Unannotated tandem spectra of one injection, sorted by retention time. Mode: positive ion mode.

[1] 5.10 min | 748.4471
{(147.1193 12), (196.1319 100), (197.1386 14), (209.1931 16), (226.1224 12), (267.1817 14), (271.1750 12), (340.1524 13), (344.1761 12), (344.2499 14), (363.1990 13), (376.2399 12), (394.2397 13), (394.2900 15), (395.2308 12), (459.2597 14), (479.2187 14), (483.2702 15), (483.3927 12), (578.6169 21), (605.1431 12), (615.1705 19), (616.1757 13), (693.2838 18), (700.1600 13), (730.4818 14), (731.4290 33), (745.3528 14)}

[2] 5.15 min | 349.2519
{(100.1125 68), (107.0858 25), (125.0589 15), (146.1168 100), (147.1160 21), (149.1352 14), (161.1284 14), (172.0838 16), (177.1301 28), (178.0504 14), (185.0624 16), (191.0417 15), (195.0650 14), (195.1011 14), (201.0332 16), (201.1319 14), (210.0315 13), (215.1588 23), (219.1355 21), (223.1457 14), (237.0488 15), (251.0883 15), (253.0726 14), (289.1791 15), (291.1644 14), (326.0994 15), (329.0602 14), (347.2954 18)}

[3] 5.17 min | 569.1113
{(131.0495 43), (132.0542 13), (145.1022 13), (155.0453 12), (156.9641 13), (166.0121 19), (171.0795 100), (172.0873 43), (183.0397 25), (184.0223 13), (190.0454 13), (201.0494 21), (208.0227 29), (225.0507 13), (244.0228 13), (251.0054 27), (252.0059 14), (253.0029 39), (261.0493 34), (291.0578 27), (309.0692 13), (320.0862 13), (390.0341 22), (392.0295 24), (407.0617 14), (409.0615 13), (432.0410 13), (485.0760 13)}

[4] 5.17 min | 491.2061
{(152.1045 16), (169.0494 22), (178.0863 32), (195.1109 22), (196.0961 100), (221.1276 95), (222.1293 23), (226.0647 21), (237.0926 21), (253.0803 19), (264.1280 41), (266.1450 15), (274.0601 16), (278.1524 20), (306.1360 17), (334.1201 21), (335.1653 16), (363.1478 26), (380.1792 20), (381.1750 22), (388.1871 21), (391.1433 26), (404.2051 16), (406.1538 29), (421.1537 24), (473.1984 69), (474.1817 35), (491.2072 64)}

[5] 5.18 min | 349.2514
{(135.1147 34), (145.1082 30), (146.1177 100), (149.0908 55), (158.0547 34), (159.1148 33), (169.0920 33), (171.0802 32), (171.1183 35), (175.1545 33), (189.1375 39), (210.0286 40), (215.1413 32), (217.1661 31), (226.0775 30), (232.1018 39), (234.0585 39), (241.0118 31), (244.1153 41), (247.1337 30), (254.1915 30), (255.0171 34), (259.0373 30), (263.1567 32), (277.1293 34), (287.0954 36), (291.1999 31), (324.8966 32)}

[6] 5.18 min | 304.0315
{(109.9926 75), (119.0853 72), (123.0750 63), (128.9815 61), (139.1181 87), (145.0968 70), (149.1345 69), (150.1351 65), (152.0382 66), (153.0632 64), (157.1008 63), (159.1148 100), (162.0426 69), (167.0641 83), (168.9368 64), (173.0996 70), (188.9186 73), (191.8265 70), (203.1040 61), (219.0383 63), (222.1300 70), (229.0888 64), (247.0805 76), (261.0077 70), (267.1426 64), (280.0158 82), (287.1576 70), (297.1136 72)}

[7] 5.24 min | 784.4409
{(123.0442 10), (147.0736 13), (273.1978 9), (282.2853 13), (294.9225 12), (340.3032 10), (391.8634 11), (395.2034 11), (400.1922 13), (417.2427 13), (433.1937 13), (446.2137 12), (463.1365 12), (466.2597 11), (485.1800 12), (493.7128 15), (506.9919 11), (510.9879 10), (578.2966 9), (610.3473 12), (642.7915 10), (670.0178 15), (721.1852 10), (735.2936 10), (753.4720 13), (766.4470 19), (782.4174 17), (784.4526 100)}

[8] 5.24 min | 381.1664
{(98.0645 18), (138.9141 18), (148.1118 46), (149.1128 15), (179.9063 20), (181.1096 33), (194.1158 68), (196.1315 100), (197.1306 16), (203.0617 15), (218.1528 15), (222.9020 16), (223.0417 16), (229.0348 14), (237.0276 17), (260.0411 21), (262.1775 17), (263.1828 15), (289.2154 15), (303.0644 20), (308.1861 16), (315.1457 14), (321.1983 16), (332.0529 15), (337.1824 17), (341.1701 15), (348.2237 16), (379.2478 16)}

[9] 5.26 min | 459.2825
{(97.0639 27), (109.1037 20), (119.0831 16), (123.1169 16), (131.0511 20), (139.1134 16), (147.0324 16), (148.1118 27), (170.1169 100), (176.9818 16), (202.1691 18), (204.0780 19), (210.0909 19), (211.0595 22), (229.0345 17), (239.0446 17), (240.0333 24), (266.1759 29), (287.9101 20), (305.0749 19), (317.1694 21), (345.2549 18), (360.2201 19), (366.6509 20), (389.2292 18), (423.1698 17), (425.0469 16), (459.2765 30)}

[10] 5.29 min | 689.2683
{(129.0993 14), (135.0823 13), (140.1129 12), (175.1361 11), (231.1145 11), (240.9377 15), (244.2078 12), (270.1175 11), (288.9715 14), (296.1266 14), (302.6693 12), (323.1270 12), (328.2522 11), (339.0155 11), (382.2510 11), (391.2649 14), (425.0800 15), (484.0406 13), (535.2793 12), (539.1771 12), (552.2127 11), (573.8063 12), (610.7174 13), (611.1469 14), (686.3998 18), (687.3732 14), (687.4138 14), (689.2686 100)}

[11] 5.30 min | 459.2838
{(103.0552 6), (105.0711 6), (107.0879 4), (114.1277 100), (115.1333 9), (117.0655 5), (131.0473 43), (132.0536 8), (161.1315 5), (170.1151 23), (211.1521 6), (221.0428 4), (221.0635 5), (222.0114 5), (227.1441 4), (237.8708 6), (273.1581 5), (280.2616 5), (281.2671 5), (300.1559 41), (334.2431 5), (343.0030 6), (349.2827 5), (367.1550 12), (381.2789 5), (382.1227 5), (388.8315 5), (429.2590 5)}

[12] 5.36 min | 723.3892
{(132.0601 25), (138.0241 19), (199.0724 68), (203.0473 26), (211.1434 20), (217.0838 56), (249.0427 20), (250.0195 23), (265.0487 100), (266.0508 27), (267.0665 54), (268.0640 17), (284.2445 17), (293.1613 27), (362.2893 28), (373.1387 17), (378.9973 17), (379.3084 38), (509.3242 17), (558.1445 20), (642.2159 18), (642.3420 17), (645.3557 23), (655.1868 17), (663.3494 23), (664.3710 33), (683.3528 21), (713.1370 21)}

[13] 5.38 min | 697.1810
{(121.0984 4), (135.1163 7), (148.0164 4), (175.1468 5), (189.1815 6), (193.1584 9), (194.1325 5), (211.0598 6), (218.1558 5), (265.1009 5), (321.0371 5), (361.1277 6), (391.0563 4), (414.8357 5), (417.2022 5), (421.3443 4), (501.3749 7), (543.2845 5), (569.2062 4), (620.3214 5), (651.1779 100), (651.3116 5), (652.1851 46), (653.1770 9), (669.1876 28), (670.1937 16), (677.0008 4), (695.3035 8)}

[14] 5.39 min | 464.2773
{(106.0752 13), (109.1033 13), (119.0854 28), (125.0925 15), (130.0395 13), (147.0737 13), (147.1219 16), (157.0956 13), (159.1200 17), (163.1467 15), (169.0457 12), (184.0713 26), (215.1124 12), (227.9880 13), (244.2609 12), (268.1230 12), (276.0904 13), (276.9243 13), (277.1612 12), (283.1822 12), (311.2294 12), (344.2281 12), (354.2022 19), (355.2156 12), (365.8859 12), (450.1490 12), (461.2883 18), (464.2771 100)}

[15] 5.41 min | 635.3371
{(127.1127 10), (164.9156 9), (175.0775 9), (184.0758 9), (219.0179 10), (233.1493 9), (241.0245 9), (264.1782 9), (302.0259 10), (319.1970 10), (322.1621 9), (353.1320 9), (365.1098 15), (366.1067 11), (366.8763 9), (380.1803 11), (418.2760 9), (441.8147 10), (476.2569 10), (489.2347 9), (557.3085 9), (567.2469 8), (572.2705 10), (574.2932 12), (588.1977 10), (632.1976 18), (633.2156 11), (635.3416 100)}

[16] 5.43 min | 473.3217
{(123.1126 9), (158.0797 16), (174.1329 9), (181.1041 8), (191.1051 9), (211.1088 9), (241.1170 11), (246.0930 9), (261.0303 10), (266.1028 17), (272.1066 10), (276.1033 13), (282.1380 10), (294.2798 15), (296.9114 10), (311.1097 9), (324.1115 9), (332.1638 11), (340.2993 10), (351.2307 10), (369.3311 9), (370.1424 10), (370.3135 26), (387.2101 10), (401.2318 9), (429.2755 10), (453.2828 10), (473.3236 100)}

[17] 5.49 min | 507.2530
{(107.0827 7), (109.0989 8), (155.0763 7), (163.1464 6), (167.0768 7), (174.1654 7), (215.0478 7), (219.2149 6), (243.1699 7), (250.2154 7), (285.0031 7), (295.2263 7), (298.2534 7), (304.9098 6), (315.1275 6), (331.1428 7), (335.3366 8), (339.3304 8), (345.2039 11), (387.1847 11), (391.2997 11), (433.2675 8), (445.1458 7), (483.2261 7), (486.3460 6), (488.4097 6), (505.2981 11), (507.2557 100)}

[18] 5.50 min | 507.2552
{(111.1225 12), (123.1170 13), (132.0944 12), (135.0661 15), (136.1205 12), (144.0864 14), (145.0555 17), (151.0753 12), (157.1078 14), (183.1129 14), (185.0516 14), (185.0840 16), (198.9729 13), (199.0740 12), (205.0116 14), (237.2173 12), (271.2110 12), (282.1746 15), (300.9957 16), (305.8734 13), (344.9813 14), (391.2955 13), (410.2633 14), (437.3245 14), (475.2969 12), (488.4142 16), (505.2787 12), (507.2553 100)}

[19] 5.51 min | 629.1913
{(107.0900 9), (128.1084 10), (146.1241 11), (148.1115 100), (156.1010 43), (158.1047 9), (179.1120 8), (194.1072 10), (271.1225 9), (274.0831 11), (284.0800 10), (309.1433 8), (309.2519 9), (312.1987 9), (314.1957 8), (315.2054 9), (326.0095 9), (331.1960 15), (382.9282 8), (450.2159 12), (505.1619 9), (521.2959 10), (564.9780 9), (579.8572 9), (592.1323 10), (614.1155 9), (627.2896 17), (629.1953 50)}

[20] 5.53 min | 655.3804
{(115.0418 7), (161.1345 7), (163.0645 7), (167.1002 8), (179.0930 7), (194.1157 7), (228.1862 8), (242.0883 7), (255.1762 7), (292.2047 7), (305.0909 7), (321.2195 7), (333.1526 8), (334.2359 7), (343.2022 7), (356.2051 7), (362.0660 6), (375.1946 7), (389.0750 8), (405.0840 8), (452.2920 10), (464.7953 7), (468.1868 7), (561.2051 7), (564.3407 8), (572.2629 6), (630.0641 8), (655.3858 100)}

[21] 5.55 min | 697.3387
{(95.0861 13), (173.0512 9), (218.9206 9), (226.9493 10), (235.0859 9), (256.8767 9), (283.2088 11), (309.1997 13), (310.9238 11), (328.1946 12), (329.1147 9), (331.1794 10), (341.2068 11), (363.2144 9), (367.2116 11), (378.8619 11), (418.1455 9), (429.2592 9), (435.1634 12), (449.7054 14), (492.3604 9), (510.3132 10), (513.2712 9), (514.2410 11), (516.8800 11), (596.2175 11), (695.3168 9), (697.3363 100)}

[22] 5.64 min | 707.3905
{(119.0876 12), (129.0519 15), (217.0783 53), (226.0875 18), (243.8754 12), (249.0564 20), (251.0657 34), (255.2055 19), (267.2048 12), (286.2245 12), (295.2490 22), (329.1157 13), (347.1266 21), (355.1394 15), (357.1409 20), (361.2888 56), (369.2091 12), (379.2997 100), (380.3000 39), (434.1512 12), (440.3476 12), (500.3232 20), (501.3313 18), (611.3602 29), (612.3640 18), (629.3629 55), (630.3618 14), (671.3665 23)}

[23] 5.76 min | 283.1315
{(91.0537 28), (105.0685 46), (115.0540 100), (117.0718 25), (119.0180 27), (128.0647 49), (129.0705 32), (141.0685 32), (142.0773 64), (144.0554 26), (151.0387 24), (152.0574 45), (153.0706 24), (155.0557 41), (155.0843 45), (156.9682 25), (164.0604 24), (165.0279 36), (165.0683 85), (167.0830 28), (179.0869 48), (181.0532 25), (183.0764 27), (184.0918 27), (187.1149 27), (191.1463 27), (192.0912 34), (237.1316 24)}

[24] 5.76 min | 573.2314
{(103.0572 7), (107.0838 7), (115.1164 6), (121.0960 7), (171.0021 6), (173.0773 9), (176.1225 7), (179.1382 6), (222.1449 7), (225.0523 7), (235.1224 8), (270.9817 7), (293.0523 7), (323.0769 6), (325.0150 6), (369.1016 7), (370.1577 7), (383.0374 8), (393.2708 6), (394.2739 8), (447.2817 7), (489.3046 7), (515.2115 6), (519.2488 7), (542.7876 7), (570.8734 9), (571.2549 6), (573.2324 100)}

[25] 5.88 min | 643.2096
{(125.0945 7), (163.0641 7), (168.9445 9), (186.1251 7), (203.1522 7), (291.2323 8), (294.1400 7), (299.2545 10), (309.1317 7), (309.1713 8), (353.1426 7), (364.9798 9), (380.2107 8), (383.2787 7), (392.1899 7), (397.2454 9), (400.8688 7), (409.1473 9), (450.8452 7), (478.1169 7), (485.2539 7), (492.3157 9), (492.3731 9), (496.2181 12), (530.8403 7), (545.2196 7), (623.3973 7), (643.2142 100)}

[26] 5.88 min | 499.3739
{(104.1063 61), (119.0904 29), (123.1125 18), (133.0935 18), (135.0799 17), (137.1338 21), (147.1152 19), (161.1015 20), (169.0790 25), (187.0031 22), (189.1708 18), (191.1820 20), (198.9673 20), (203.1777 18), (217.1998 20), (229.0315 18), (240.1474 22), (336.9810 22), (337.2075 20), (408.3667 22), (456.9720 20), (471.4302 18), (472.3251 19), (480.2603 20), (481.3643 19), (484.4016 18), (497.3651 18), (499.3725 100)}

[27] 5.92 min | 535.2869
{(104.1077 22), (131.0444 14), (131.0809 14), (132.1008 18), (152.9993 15), (184.0811 13), (185.0815 14), (203.1439 13), (206.0669 24), (217.0782 13), (238.1441 13), (244.0027 16), (249.1748 15), (262.1118 13), (292.1163 15), (307.2291 13), (309.2381 13), (360.1713 13), (373.2389 16), (381.1935 13), (391.1387 14), (412.9284 13), (445.3143 21), (452.8720 13), (493.2882 14), (502.3509 13), (514.1236 13), (535.2889 100)}

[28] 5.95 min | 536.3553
{(104.1079 69), (105.1099 9), (132.1032 9), (142.9469 10), (150.1230 12), (173.1298 10), (174.0686 11), (184.0718 69), (201.1237 10), (215.1124 12), (221.1170 10), (224.0981 9), (235.1196 9), (243.0555 11), (246.0557 10), (261.0626 9), (277.1727 10), (297.0934 9), (311.2749 9), (330.2747 10), (335.1536 9), (341.3025 11), (415.6669 9), (492.3738 10), (518.3608 11), (534.2856 10), (534.4099 15), (536.3552 100)}

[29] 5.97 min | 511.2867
{(135.1149 11), (142.9375 11), (147.0785 14), (167.0541 13), (185.0384 12), (200.0894 12), (201.1295 13), (210.0895 16), (215.1329 12), (220.9396 13), (221.0786 12), (223.0122 11), (236.1003 13), (236.9389 13), (277.0668 13), (293.2061 12), (325.7478 12), (327.1070 12), (338.8914 12), (344.1433 12), (345.1742 11), (374.3051 11), (378.1034 12), (381.1901 15), (400.8935 13), (476.2571 11), (495.3639 13), (511.2911 100)}

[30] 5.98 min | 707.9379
{(167.1209 20), (185.0384 19), (187.0389 17), (240.1325 24), (249.8949 18), (251.1013 23), (289.1757 37), (321.2092 20), (328.9778 17), (339.1211 17), (360.2094 17), (368.2462 18), (381.2211 25), (389.2404 20), (407.1456 29), (429.2844 19), (454.2415 24), (465.3838 19), (475.2761 21), (497.3592 28), (508.2970 21), (590.0964 17), (625.2634 19), (631.2819 24), (641.2187 20), (688.4554 100), (689.4470 64), (704.2745 17)}

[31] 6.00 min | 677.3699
{(95.0901 9), (109.1038 9), (119.0812 10), (137.1327 8), (153.1277 9), (179.1066 12), (193.1467 14), (239.0698 9), (239.2329 9), (245.2304 17), (250.1499 8), (263.2354 19), (356.2770 11), (365.2849 11), (373.2009 8), (383.2017 9), (397.2241 8), (460.1139 10), (472.2613 10), (525.0616 8), (529.2242 9), (538.2681 9), (544.0876 8), (565.1258 11), (634.1980 8), (639.3354 9), (643.2312 8), (677.3771 100)}

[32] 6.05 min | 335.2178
{(93.0421 21), (93.0709 23), (95.0866 25), (105.0687 18), (111.0453 59), (117.0742 17), (119.0788 19), (122.0550 18), (123.0839 18), (125.0592 100), (126.0608 26), (131.0490 17), (131.0855 18), (143.0847 28), (145.1036 20), (159.1209 20), (160.0879 17), (163.0755 21), (170.1055 18), (176.0856 19), (178.1276 18), (185.1302 19), (203.1751 19), (214.1589 19), (228.1261 17), (231.1116 17), (235.0524 18), (266.1322 20)}

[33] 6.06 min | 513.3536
{(109.0160 6), (136.0789 4), (137.0674 5), (147.1203 4), (149.0934 5), (159.1225 5), (178.1516 4), (199.1445 6), (207.1546 5), (209.0408 5), (261.0692 4), (299.1552 5), (305.1573 5), (313.1071 4), (341.1630 5), (341.1960 6), (359.1865 4), (361.1854 5), (363.2071 4), (412.8155 6), (420.3423 4), (436.3435 4), (443.7999 5), (459.7978 5), (495.3239 7), (511.2937 5), (511.3407 11), (513.3547 100)}

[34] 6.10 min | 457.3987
{(109.1199 8), (111.1143 8), (112.0751 7), (114.0557 8), (116.0701 72), (119.0787 9), (148.1206 7), (149.1299 7), (158.0793 54), (163.1417 7), (166.1575 7), (177.1622 8), (203.0958 8), (212.1107 7), (218.1999 7), (236.1524 7), (240.1972 8), (277.1231 8), (282.2789 8), (292.2900 9), (296.1201 7), (335.1646 7), (359.2656 8), (380.3110 35), (398.3264 58), (399.3313 7), (400.3337 8), (457.3994 100)}

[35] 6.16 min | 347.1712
{(97.0280 29), (123.1147 44), (130.9988 42), (145.1010 28), (147.0269 56), (147.1169 28), (156.0356 64), (158.9984 28), (191.0211 65), (193.0965 29), (203.1380 29), (217.0399 35), (219.0529 62), (228.0595 80), (253.1581 30), (257.1385 29), (266.1447 35), (266.2683 29), (266.2943 30), (275.1511 48), (289.1554 34), (290.1635 29), (293.0528 100), (294.0617 39), (311.0701 47), (313.1961 28), (345.2039 68), (347.1700 58)}

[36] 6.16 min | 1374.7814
{(104.1084 27), (339.1436 20), (367.1846 26), (460.2922 30), (463.2816 23), (471.1279 20), (537.2885 22), (545.3870 18), (561.2981 20), (562.2990 28), (575.3770 72), (576.3880 29), (577.3712 18), (677.3878 28), (699.3317 22), (778.3320 24), (781.1996 36), (829.2870 18), (836.4893 17), (897.4688 23), (897.5092 38), (898.3395 17), (1146.3575 20), (1252.3519 23), (1261.3823 19), (1295.0430 23), (1330.9391 19), (1374.7921 100)}

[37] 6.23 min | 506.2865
{(98.0684 19), (145.0987 16), (156.0396 20), (173.0957 17), (176.9872 16), (179.0184 16), (184.0721 31), (195.0039 20), (212.0959 16), (222.1271 15), (243.1360 16), (247.1087 17), (266.1353 15), (269.0784 16), (277.1393 20), (288.7043 15), (307.2080 15), (369.2088 15), (415.2285 17), (419.1878 16), (428.2412 15), (429.2467 16), (437.1870 19), (446.2662 100), (447.2736 29), (448.2907 19), (504.3868 16), (506.2865 67)}

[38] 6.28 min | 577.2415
{(142.9372 7), (304.9911 100), (305.9942 8), (315.1938 11), (577.2437 24)}

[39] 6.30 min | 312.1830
{(94.0739 40), (95.0873 38), (109.0291 38), (109.1053 36), (111.0408 41), (117.0700 66), (126.0982 36), (131.0835 90), (133.0362 39), (133.0998 52), (135.0407 36), (136.9909 89), (145.1007 100), (158.1148 43), (159.1098 75), (163.0079 40), (173.0122 64), (173.1349 43), (179.0051 40), (179.0344 37), (207.1229 41), (215.1800 82), (232.1595 37), (235.0950 36), (237.0428 37), (240.2741 39), (247.1087 38), (261.0753 42)}

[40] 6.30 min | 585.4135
{(95.0882 21), (112.0469 21), (117.0686 23), (119.0839 29), (131.0870 35), (133.0981 24), (145.0992 27), (149.0603 22), (151.0742 36), (159.0772 28), (159.1154 27), (161.1309 28), (163.0680 24), (169.1026 27), (173.1352 19), (177.0882 29), (201.1292 26), (205.1200 19), (215.1808 61), (229.1868 22), (239.1826 33), (257.1906 20), (321.1459 100), (322.1478 21), (331.1571 21), (434.2063 21), (435.2143 26), (583.2699 21)}

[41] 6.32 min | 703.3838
{(226.9434 14), (247.0464 15), (253.0350 15), (259.0952 14), (304.1637 15), (327.2401 15), (333.1637 14), (346.9585 16), (349.9714 15), (357.1662 14), (357.1780 16), (359.1524 18), (365.2010 22), (367.1892 61), (371.2181 14), (375.1833 22), (396.2234 25), (408.9910 15), (435.2300 20), (437.1961 16), (442.3713 14), (452.7029 18), (530.1307 15), (555.2854 17), (609.1747 15), (643.2077 15), (701.3235 17), (703.3858 100)}

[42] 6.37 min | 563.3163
{(104.1066 14), (185.0383 9), (204.1039 6), (212.1309 6), (213.0651 6), (225.0317 6), (226.9434 6), (232.0961 9), (243.2201 6), (269.1570 7), (311.0539 6), (328.1443 7), (401.2521 6), (405.1604 6), (434.2090 6), (435.8655 7), (461.3054 7), (481.3564 6), (482.3262 12), (483.3215 7), (494.2276 8), (495.2347 9), (503.2795 7), (507.2475 6), (519.3600 6), (535.2453 10), (561.3074 8), (563.3182 100)}

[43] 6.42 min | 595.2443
{(116.0687 14), (120.0799 8), (125.0232 7), (131.1288 8), (144.9861 8), (159.1174 9), (162.0783 8), (228.9503 9), (254.2203 8), (264.9687 9), (265.9699 8), (282.9820 10), (289.1409 8), (290.1562 9), (300.9874 9), (302.0008 9), (302.9881 9), (331.2411 8), (363.1576 8), (377.0088 8), (377.0667 8), (387.2416 11), (535.2315 7), (559.7023 8), (592.2831 8), (593.0899 11), (593.3097 19), (595.2441 100)}

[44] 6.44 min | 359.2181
{(107.0902 12), (117.0658 12), (119.0877 11), (121.1050 11), (131.0856 11), (133.1030 10), (138.0267 13), (158.0149 11), (175.0732 13), (183.0082 13), (187.0281 11), (195.0793 13), (203.0449 11), (208.1269 10), (217.0199 22), (217.0961 11), (222.8756 11), (231.0696 11), (243.1178 11), (244.2083 10), (265.1724 10), (290.9614 12), (298.2302 11), (320.2221 14), (341.2078 31), (351.1828 12), (357.2205 10), (359.2200 100)}

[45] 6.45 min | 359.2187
{(105.0671 13), (121.1026 17), (145.0989 17), (153.0511 19), (155.0965 13), (157.0607 20), (174.1448 13), (187.0906 19), (191.0696 17), (203.1100 14), (204.1750 15), (219.0269 14), (227.1954 14), (233.0826 20), (233.2254 13), (241.9122 13), (249.1625 14), (261.1625 16), (269.1082 18), (277.1066 15), (277.1464 13), (282.2353 13), (293.2776 13), (316.0935 16), (317.2055 14), (341.2159 27), (357.2730 13), (359.2209 100)}

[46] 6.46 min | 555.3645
{(123.1172 8), (141.1633 7), (163.0070 9), (181.0240 7), (197.0829 8), (205.8963 9), (216.1090 8), (239.2357 11), (257.2535 8), (313.2766 17), (321.2092 8), (331.2957 8), (341.1609 28), (362.2065 7), (380.3192 16), (385.2028 8), (393.2201 7), (413.2322 7), (427.2786 8), (432.3039 8), (437.2104 9), (441.2177 12), (483.1772 7), (495.3477 11), (506.4277 7), (553.2303 7), (553.3404 32), (555.3680 100)}

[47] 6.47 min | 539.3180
{(96.0531 12), (100.1129 14), (107.0869 21), (133.1030 25), (135.0872 14), (165.1637 14), (177.1013 13), (180.0079 14), (189.1624 16), (193.0084 13), (200.9458 13), (223.0122 15), (224.0596 12), (239.1497 13), (269.2302 19), (270.2390 14), (287.2364 16), (386.4732 14), (458.2203 13), (464.2639 15), (476.3136 16), (501.3216 13), (525.2576 13), (536.3992 18), (537.2341 14), (537.3520 14), (537.4071 18), (539.3226 100)}

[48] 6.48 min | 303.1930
{(91.0591 9), (104.1044 7), (105.0718 10), (115.0365 11), (122.0740 11), (125.0546 10), (128.0613 13), (129.0757 9), (139.0748 30), (149.0579 7), (153.0914 10), (154.0982 8), (167.0699 54), (171.1189 7), (173.0958 7), (179.1358 7), (181.0841 20), (182.0933 100), (183.1006 16), (184.0983 12), (188.0836 8), (201.1012 7), (211.1475 12), (213.1641 7), (216.1147 11), (222.0947 7), (232.1112 7), (237.1185 8)}

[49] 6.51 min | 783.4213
{(235.0921 13), (269.1407 16), (291.1581 14), (339.1969 14), (350.8954 17), (351.1527 16), (365.2105 16), (371.2178 22), (375.1679 13), (377.1828 13), (388.2436 14), (406.7603 22), (418.2476 16), (428.0893 15), (433.2311 15), (435.2134 14), (457.2664 13), (458.2926 13), (460.2998 15), (480.2599 14), (483.2533 13), (484.3345 13), (489.2568 13), (491.2221 16), (649.0585 16), (726.3683 18), (781.5398 16), (783.4283 100)}

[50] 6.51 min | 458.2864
{(103.0513 4), (129.0988 4), (135.1125 4), (142.0585 6), (151.0584 4), (155.0866 4), (177.0721 4), (187.1477 4), (188.0680 26), (191.1740 4), (193.0830 4), (201.1648 4), (214.0499 4), (230.0826 9), (247.2091 4), (251.2012 4), (282.9813 4), (293.2049 6), (311.2183 40), (311.6825 4), (312.2214 10), (369.2053 4), (416.2799 4), (422.2625 5), (439.3632 5), (440.2715 9), (456.3069 14), (458.2870 100)}

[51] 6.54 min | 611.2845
{(135.0047 23), (175.1574 26), (184.0732 19), (200.9489 19), (239.1959 26), (306.8702 20), (321.1985 24), (332.2926 22), (336.0088 19), (341.1484 19), (362.2710 20), (375.1565 20), (415.3346 23), (473.3820 20), (475.3326 19), (509.1859 21), (519.2360 20), (523.2299 19), (538.2629 43), (542.1798 23), (550.9609 27), (567.3064 45), (568.3103 26), (579.2691 20), (609.2585 20), (609.2930 21), (609.4922 21), (611.2830 100)}

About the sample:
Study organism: Scleractinia
Acquired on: maXis
Preparation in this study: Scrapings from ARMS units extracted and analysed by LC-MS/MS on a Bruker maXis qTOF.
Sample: setting: coral reef with pH gradient, Papua New Guinea; method: maXis qTOF LC-MS; material: ARMS unit scrapings
Title: Papua New Guinea pH gradient ARMS
Keywords: marine, coral, ARMS
